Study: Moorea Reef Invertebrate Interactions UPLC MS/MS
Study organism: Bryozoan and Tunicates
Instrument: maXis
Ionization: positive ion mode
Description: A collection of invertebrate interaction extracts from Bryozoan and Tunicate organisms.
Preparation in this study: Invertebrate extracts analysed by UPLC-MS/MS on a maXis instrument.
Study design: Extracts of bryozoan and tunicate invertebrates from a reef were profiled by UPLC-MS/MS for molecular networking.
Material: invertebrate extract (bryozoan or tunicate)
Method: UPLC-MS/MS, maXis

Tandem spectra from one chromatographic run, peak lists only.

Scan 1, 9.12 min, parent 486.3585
strong (>30%): 374.2280 486.3538
medium (5-30%): 185.1116 228.2363 244.0929 262.1034 263.1068 264.1109 375.2310 474.2220
weak (<5%): 95.0487 119.0963 173.9100 179.1129 251.9644 325.8352 361.2434 365.2122 374.3609 375.2773 403.2363 484.4595

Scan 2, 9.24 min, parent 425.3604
strong (>30%): 425.3592
medium (5-30%): 119.0855 130.9601 156.0938 177.1142 178.1666 240.9090 279.0463 298.3459 299.3408 332.8341 341.1918 369.2183 374.3611 385.1789
weak (<5%): 391.2610

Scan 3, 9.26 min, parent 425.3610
strong (>30%): 425.3558
medium (5-30%): 105.0689 114.8374 125.0023 149.0312 215.0942 252.1224 265.1302 285.7577 298.3377 299.3549 324.1859 330.1109 358.3424 367.8398 393.3410 394.4186 396.3288 396.9547 420.8914 422.4025 422.4639

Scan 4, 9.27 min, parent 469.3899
strong (>30%): 469.3859
medium (5-30%): 106.0702 116.0521 146.9793 156.8849 172.1102 175.0345 196.1918 205.1937 211.0615 255.2904 274.2758 283.2684 316.0546 343.1565 362.8710 367.1802 399.2127 403.0049 429.2856 466.5352 467.3475

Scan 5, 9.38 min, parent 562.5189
strong (>30%): 256.2648 562.5146
medium (5-30%): 80.8706 220.9354 226.9509 228.2319 255.2397 256.3085 256.8119 258.2738 258.8943 284.2966 285.3310 309.2846 322.2051 341.1772 361.1568 361.3194 409.2580 431.2703 560.4354 560.8787

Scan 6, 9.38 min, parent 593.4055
strong (>30%): 213.0744 591.3882 593.4028
medium (5-30%): 120.9201 130.9146 183.0689 211.0588 229.0770 233.1013 268.1247 294.1263 319.1776 323.1770 336.3254 367.3367 405.1962 419.2489 479.2650 481.2905 521.2546 531.3677 533.3710

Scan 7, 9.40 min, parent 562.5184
strong (>30%): 226.9518 256.2630 284.2954 285.2960 562.5157
medium (5-30%): 102.0893 139.1063 156.0988 158.9608 173.0927 191.1350 256.3021 276.9340 311.2957 338.3286 342.0411 362.2311 438.2583 441.3825 447.3404 471.3292 493.3391

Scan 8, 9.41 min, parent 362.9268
strong (>30%): 98.0722 109.1008 122.1018 123.1237 131.1104 131.8448 158.9613 184.0687 191.9368 195.1131 208.0528 226.9479 229.2004 251.1821 252.1888 253.1953 275.1264 327.2984 360.3257 361.1719 361.2216 361.2513

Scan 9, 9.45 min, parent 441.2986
strong (>30%): 131.0854 171.0057 189.0201 209.1215 257.2392 310.3034 315.1485 334.8549 342.8362 372.1633 377.3034 441.2975
medium (5-30%): 216.8950 237.0964 267.0934 304.0567 312.1772 316.1609 374.1613 387.2821 395.2528 438.9749

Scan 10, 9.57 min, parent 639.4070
strong (>30%): 121.0623 121.1041 129.0710 143.0848 159.1126 171.1149 183.1147 195.0966 199.1524 213.1704 220.1231 221.1333 237.1480 240.1904 262.1661 315.2084 338.3423 369.2413 411.2763 430.2630 487.3317 636.5917

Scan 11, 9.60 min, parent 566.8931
strong (>30%): 158.9648 226.9519 565.3625
medium (5-30%): 123.0795 127.0296 129.0867 133.0611 147.8293 163.0783 184.0740 185.1441 203.1475 231.1738 283.2516 300.2947 308.3302 331.2502 412.2690 413.2267 445.3525 455.4280 552.3941

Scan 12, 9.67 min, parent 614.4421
strong (>30%): 614.4398
medium (5-30%): 129.0553 130.0310 179.1345 187.1444 195.1210 209.1303 261.2714 275.1729 311.2883 312.3005 390.1913 445.3365 502.3129 502.8523 503.3249 512.4693 523.0276 528.4839 561.3645 574.6609 612.5020

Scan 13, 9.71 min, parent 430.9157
strong (>30%): 90.9273 90.9787 158.9652 160.9643 226.9494 389.3393 396.3089
medium (5-30%): 123.0442 179.0677 238.2644 267.0768 270.3208 298.3504 311.2995 315.8035 321.6945 369.2028 371.2963 412.3174
weak (<5%): 371.2579

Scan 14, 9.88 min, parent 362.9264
strong (>30%): 90.9805 158.9621 178.0897 184.0768 247.1292 253.1152 267.2071 279.1827 301.1400 361.2343
medium (5-30%): 122.0689 159.0624 217.1176 226.9499 253.1943 308.9315

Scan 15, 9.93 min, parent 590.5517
strong (>30%): 283.2629 284.2947 312.3268 313.3297 338.3388 590.5509
medium (5-30%): 131.0807 285.2733 285.2987 286.3025 336.3209 489.3224 516.4429 529.4459 529.5196 531.3929 531.4095 552.7869 587.4590 587.5020 588.4592 588.5063

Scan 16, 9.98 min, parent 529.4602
strong (>30%): 529.4530
medium (5-30%): 126.0875 140.1426 151.1120 192.1371 209.1183 211.1452 226.9504 248.0898 254.2046 283.2611 318.2185 342.2628 348.2819 361.1678 369.7112 380.2409 389.2372 497.3270 513.3897 514.7264 527.4439

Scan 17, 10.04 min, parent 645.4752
strong (>30%): 645.4695
medium (5-30%): 134.9987 269.9706 271.2041 284.2932 286.1776 296.3094 305.2104 321.1271 340.3577 463.2941 490.3416 509.9088 527.4932 549.4102 574.5446 589.0856 641.4937 642.5873 643.3526 643.5232 643.6078

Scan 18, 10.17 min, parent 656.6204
strong (>30%): 656.6126
medium (5-30%): 211.0902 226.9515 265.2594 303.2278 307.2796 321.1558 332.2243 334.3049 349.1731 383.1551 417.3890 477.3105 515.3085 557.5195 570.3857 590.5552 591.4200 627.3268 640.4769 653.4789 654.4398

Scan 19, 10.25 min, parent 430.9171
strong (>30%): 90.9776 158.9638
medium (5-30%): 160.9694 176.9368 204.1494 226.9528 227.9523 231.1405 267.1873 267.3336 273.1470 311.2954 343.1674 345.1673 373.2304 375.2080 429.2154 429.2673 429.2954
weak (<5%): 355.6553

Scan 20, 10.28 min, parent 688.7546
strong (>30%): 147.0397 151.8465 184.0769 311.2558 313.2654 325.2743 378.2752 547.5042 685.5643 686.5452 686.6096
medium (5-30%): 125.0913 195.1402 204.0869 223.0987 237.1820 279.0695 304.8269 420.8811 608.5008 685.0811 686.5333

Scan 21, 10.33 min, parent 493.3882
strong (>30%): 381.2596 493.3848
medium (5-30%): 52.9687 126.0261 221.1246 234.1258 247.0542 249.0653 269.1387 270.1412 292.8792 333.9055 347.2549 359.1752 382.2592 383.2531 389.2415 433.2801 445.2479 466.4625 491.2556 491.4678

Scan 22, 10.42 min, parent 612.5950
strong (>30%): 612.5938
medium (5-30%): 106.0416 109.0862 158.9706 167.0288 187.0517 249.1155 255.2302 270.9819 283.2570 284.2942 284.3206 311.2939 312.3217 313.3257 328.3173 338.3030 341.2507 414.3112 594.6075 609.4507 610.3521

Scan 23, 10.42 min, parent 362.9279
strong (>30%): 90.9754 158.9615 226.9448 232.9920 305.1535 318.1657
medium (5-30%): 159.9718 261.1489 300.2880 346.2104 361.2082 361.2632

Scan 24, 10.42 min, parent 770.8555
strong (>30%): 184.0737 226.9513 362.9256
medium (5-30%): 142.8256 157.9581 158.9627 185.0759 227.1544 294.9397 397.0936 430.9131 455.2993 482.3653 623.6120 683.4893 709.5187 715.4116 767.1355 767.6072 768.5298 768.5898 768.6484

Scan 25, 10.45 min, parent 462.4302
strong (>30%): 123.0355 125.0579 144.0834 149.1309 158.9636 163.0784 165.0528 193.0785 227.9525 233.1134 255.1603 261.0750 321.1314 321.2454 333.2153 347.2585 363.2501 375.3355 421.3405 459.3843 460.3397 462.4253

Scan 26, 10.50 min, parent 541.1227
strong (>30%): 90.9767 135.0133 158.9660 167.0338 209.0781 251.1348 255.2840 256.2616 262.2588 263.1259 270.9883 274.2697 282.2776 283.2602 284.3271 311.2900 325.1606 343.1784 446.9572 472.3527 539.3362 541.1263

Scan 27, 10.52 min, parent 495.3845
strong (>30%): 90.9766 158.9616 226.9493 495.3780
medium (5-30%): 83.9196 91.1000 117.0926 137.1287 145.0972 161.0930 177.1617 189.1683 239.1317 240.1408 280.9164 361.2395 407.2040 451.3161 460.8600 463.2841 473.3733 493.3120

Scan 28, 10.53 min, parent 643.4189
strong (>30%): 575.4273 576.4333 577.4394
medium (5-30%): 195.0983 282.2782 301.2914 312.3173 318.3001 340.3544 348.9020 356.3344 357.0744 362.9313 439.1534 575.9858 577.4318 578.4354 586.5305 640.4978 640.5369 640.6471 641.5175

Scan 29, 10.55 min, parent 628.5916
strong (>30%): 203.1814 205.0853 283.2592 287.1646 311.2954 312.2960 319.2127 340.3581 341.3643 342.3529 363.2080 369.4052 417.3810 475.3332 570.8563 572.4779 625.4553 625.6216 626.3586 626.5129 626.6273 628.5841

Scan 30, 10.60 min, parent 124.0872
strong (>30%): 106.0675 107.0693 107.0771 107.0838 108.0770 120.0796 122.0969
medium (5-30%): 105.8861 106.8646

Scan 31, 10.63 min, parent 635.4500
strong (>30%): 226.9511 635.4431
medium (5-30%): 235.1676 362.9258 380.2450 420.2306 430.8943 529.3691 543.3833 544.3835 569.3161 575.4242 576.4232 633.5195
weak (<5%): 371.1661 430.9289 440.3633 483.3834 530.3685 575.1797 607.4659 632.5041

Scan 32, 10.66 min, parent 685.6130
strong (>30%): 325.2713 685.6085
medium (5-30%): 99.0774 115.0827 219.2064 251.2433 269.2201 280.2704 310.0301 311.2608 312.2693 326.2849 338.9179 364.2819 410.8569 430.8986 602.5153 614.5261 620.5310 683.3852 683.5641 683.6094

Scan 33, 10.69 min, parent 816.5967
strong (>30%): 184.0735 226.9521 229.2303 363.2498 565.3336 755.4863 757.5156 804.5521 813.6411 816.5875
medium (5-30%): 146.9813 164.0805 166.0610 185.0737 244.9887 361.2434 404.3474 514.8303 542.3521 619.5205 812.2468 812.6177

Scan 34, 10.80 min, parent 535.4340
strong (>30%): 122.1014 226.9492 230.8225 284.2962 293.0927 298.9203 307.1884 343.2771 372.8069 420.1601 429.3174 443.2677 462.2435 469.1884 503.3542 506.8633 532.3314 532.4469 532.5295 533.3243 533.3898 533.5765

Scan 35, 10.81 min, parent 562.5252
strong (>30%): 158.9648 226.9486 260.2374 559.3516 559.5214
medium (5-30%): 121.0904 146.9837 159.1045 193.0835 238.2607 247.1127 278.2243 279.2575 286.3019 306.2607 312.3307 377.2170 427.3292 543.4166 559.4105 560.3494 560.4388

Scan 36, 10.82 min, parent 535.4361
strong (>30%): 535.4308
medium (5-30%): 147.1116 158.9691 230.9379 251.1215 251.2476 261.1255 265.2654 267.0729 286.3018 312.7245 319.1765 349.1168 350.3033 361.2690 364.9149 475.2522 475.3736 495.4204 533.2595 533.3247 533.6729

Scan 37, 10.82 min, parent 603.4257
strong (>30%): 324.2888 331.2131 535.4315 536.4378 600.5340 601.4284 601.5184 603.4292
medium (5-30%): 66.9810 197.0726 226.9738 237.1033 261.1834 265.9559 280.1962 282.3002 293.1369 333.2396 333.8971 391.2480 434.8615 587.4882

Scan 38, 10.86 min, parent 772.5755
strong (>30%): 184.0728 226.9505 362.9247 430.9161 772.5706
medium (5-30%): 149.1745 185.0819 186.0709 187.0706 226.9835 294.9347 321.2310 335.2158 336.2318 338.2334 363.9288 379.2721 431.9228 712.8387 769.5815 769.5952 769.7299

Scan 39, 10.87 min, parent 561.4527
strong (>30%): 561.4487
medium (5-30%): 93.0735 95.0817 111.0057 127.1148 149.0143 207.1815 217.0823 218.9148 249.1782 266.1416 290.2198 291.0269 312.3211 313.2990 319.2272 357.1433 528.3578 558.4936 558.6847 559.4445 559.5046

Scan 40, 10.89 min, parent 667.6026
strong (>30%): 158.9653 226.9603 242.9230 335.7871 337.3342 394.2568 547.8180 664.6233 665.4067 665.4955 667.5994
medium (5-30%): 143.0847 227.0914 315.3020 327.2299 329.2443 351.2879 558.4835 575.3279 596.3794 604.5577 664.9234

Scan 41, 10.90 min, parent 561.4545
strong (>30%): 107.0887 177.1116 179.0651 226.9474 279.2225 280.2238 286.3028 294.1808 305.1778 312.3282 325.1752 333.2552 371.2007 388.2415 417.3002 420.3041 519.3218 540.4596 559.3393 559.4011 559.4742 561.4533

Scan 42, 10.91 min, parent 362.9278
strong (>30%): 158.9625 226.9521
medium (5-30%): 76.9085 160.9743 165.0963 227.0346 256.2800 267.7016 275.1727 276.1998 277.0963 300.2916 303.1591 306.1830 317.2122 324.3725 360.3512 360.3976 361.2207 361.2609 361.2708 361.3158

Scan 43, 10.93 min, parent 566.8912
strong (>30%): 158.9621 226.9518 284.2948
medium (5-30%): 139.0734 169.0940 200.8746 211.2233 238.2460 258.2001 263.1873 268.1668 283.2625 285.3079 308.2918 309.1795 311.2951 312.2963 312.3192 319.1916 378.0683 564.8467 565.3825

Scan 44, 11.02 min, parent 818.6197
strong (>30%): 81.0062 158.9588 184.0706 226.9532 686.4794 755.5250 757.4807 804.5519
medium (5-30%): 120.9677 305.1730 347.9653 351.2304 358.1640 362.9215 389.2398 436.3430 491.3300 495.2206 542.2991 563.3964 598.5082 815.6245

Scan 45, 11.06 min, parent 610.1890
strong (>30%): 283.2624 285.0095 355.0655 356.0728
medium (5-30%): 135.0056 200.9418 207.0321 226.9523 241.0844 242.9161 249.1901 284.2657 284.3005 297.2737 299.0579 326.3050 356.3600 357.0669 382.2929 400.9860 416.0363 545.3983

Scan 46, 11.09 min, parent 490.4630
strong (>30%): 132.9818 179.0619 183.0737 188.0643 214.0738 226.9588 241.9250 267.1509 295.1803 307.0978 313.3263 343.1849 377.2286 378.2066 402.3173 408.3518 419.3084 433.3034 435.3221 484.1038 487.3213 488.3027

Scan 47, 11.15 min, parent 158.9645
strong (>30%): 144.0782 145.0827 146.1002

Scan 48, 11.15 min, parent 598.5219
strong (>30%): 596.6063 598.5165
medium (5-30%): 111.0788 131.0873 137.0190 158.9667 208.1269 226.9551 240.2298 256.9770 260.1720 283.2711 284.8433 312.3267 342.3322 362.9232 373.2681 412.2227 564.5620 565.4272 595.2759 596.4905

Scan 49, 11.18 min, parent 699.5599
strong (>30%): 226.9508 294.9400 362.9272
medium (5-30%): 156.9868 158.9637 181.0450 190.2309 192.1147 209.1841 227.9536 253.0702 293.1848 309.1369 340.3209 362.0750 497.1355 567.4520 635.8837 681.5374 682.5453 696.5907 697.9775

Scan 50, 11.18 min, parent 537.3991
strong (>30%): 131.0076 144.9318 181.0958 205.1505 226.9478 257.0726 281.1794 283.2778 284.2900 302.2999 311.2883 312.2993 369.1945 372.1507 401.3009 423.2277 466.9553 473.3899 482.2461 495.2698 535.4955 537.4036

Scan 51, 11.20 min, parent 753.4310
strong (>30%): 685.4335 686.4397
medium (5-30%): 158.9616 184.0716 185.0815 226.9495 231.2066 233.1158 235.1335 253.1049 362.9236 424.4807 479.4068 571.7871 611.5421 619.5540 651.5826 685.5532 687.4420 688.4418 689.5069 691.4349

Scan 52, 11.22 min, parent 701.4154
strong (>30%): 226.9501 362.9249 701.4114
medium (5-30%): 60.8980 158.9620 184.0681 184.0849 203.1670 226.1149 227.9585 294.9364 346.2393 365.8964 430.9251 486.0758 564.5671 587.0262 636.5499 646.0306 681.6692 698.5981 699.5643

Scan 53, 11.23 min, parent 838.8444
strong (>30%): 173.0770 226.9521 294.9337 362.9305 430.9110
medium (5-30%): 158.9646 175.0921 176.1174 176.1411 179.1340 185.0762 349.4332 363.9420 365.2233 498.9059 502.2800 638.1230 685.4421 767.4759 768.4760 769.5818 772.6582

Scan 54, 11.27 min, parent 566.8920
strong (>30%): 158.9640 226.9523
medium (5-30%): 250.2501 256.2664 284.2934 291.2612 294.9353 311.2912 312.2982 312.3262 312.9860 430.9070 450.2182 476.3472 478.3679 503.2845 515.6029 533.8403 534.5552 564.5268
weak (<5%): 224.0922 529.5246

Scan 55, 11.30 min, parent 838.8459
strong (>30%): 226.9493 362.9298 430.9133
medium (5-30%): 138.0550 158.9659 167.9812 173.0782 173.1189 184.0764 294.9388 295.9300 404.0038 468.2166 498.8971 566.8804 703.4863 714.1458 767.4838 768.4912 771.6204 772.5544 787.6144

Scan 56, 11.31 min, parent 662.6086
strong (>30%): 662.6073
medium (5-30%): 158.9594 191.1018 226.9498 227.9492 319.2270 321.2166 349.2774 356.3501 375.1771 382.3755 394.3156 487.4585 493.2900 495.2633 519.5389 551.4365 592.5479 607.3894 637.5208 659.6180 660.6472

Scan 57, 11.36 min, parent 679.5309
strong (>30%): 679.5245
medium (5-30%): 115.0866 149.0867 158.9640 184.0734 207.9947 226.9593 335.2577 337.0921 359.2945 396.2167 397.3354 415.8618 418.2013 438.2984 603.4363 606.5967 628.0233 649.4820 664.4648 676.3454 676.4437

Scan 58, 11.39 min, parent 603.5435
strong (>30%): 226.9503 603.5464
medium (5-30%): 123.1146 158.9632 206.0203 250.1896 263.1481 270.2189 313.3054 348.3185 389.3347 393.2809 432.3355 471.4057 513.2692 516.4464 543.4402 600.5355 600.6237 601.4501 601.4860 601.5551

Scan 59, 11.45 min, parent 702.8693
strong (>30%): 158.9603 226.9512 362.9296
medium (5-30%): 154.8238 184.0724 226.9921 227.9533 274.2754 294.9386 323.2564 324.2570 335.2801 397.1839 430.9073 464.2047 563.5430 585.5557 642.5370 662.8057 684.5543 699.5184 700.6475

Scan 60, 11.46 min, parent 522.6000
strong (>30%): 522.5983
medium (5-30%): 167.0722 221.1183 238.0523 252.8647 254.0617 255.1566 257.1078 288.2001 298.9172 348.1776 351.1679 389.2407 392.8593 433.3578 447.3268 493.2542 517.2244 519.3254 519.3798 519.4478 520.4319

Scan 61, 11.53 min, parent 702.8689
strong (>30%): 226.9503 563.4699
medium (5-30%): 104.9323 158.9612 184.0361 184.0743 217.2053 227.9673 230.0199 269.1905 293.2773 323.2564 362.9257 433.2092 473.4167 509.4828 563.5426 564.4696 565.4659 607.3969 639.4811 643.5463

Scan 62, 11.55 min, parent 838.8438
strong (>30%): 226.9501 362.9237 430.9144 498.9063 767.4760 768.4767
medium (5-30%): 176.1364 184.0811 256.9238 275.1565 294.9374 294.9732 295.9579 342.2255 377.2728 431.9201 440.2806 489.3366 522.2820 585.5015 705.5358 766.4579

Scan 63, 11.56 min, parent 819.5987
strong (>30%): 158.9635 226.9512 819.6000
medium (5-30%): 121.0909 155.1090 184.0635 226.1097 227.9558 237.1609 241.1904 259.8748 284.1466 342.8624 408.2010 515.8926 525.0721 619.5466 696.4991 750.5244 762.2413 805.6081 816.6000
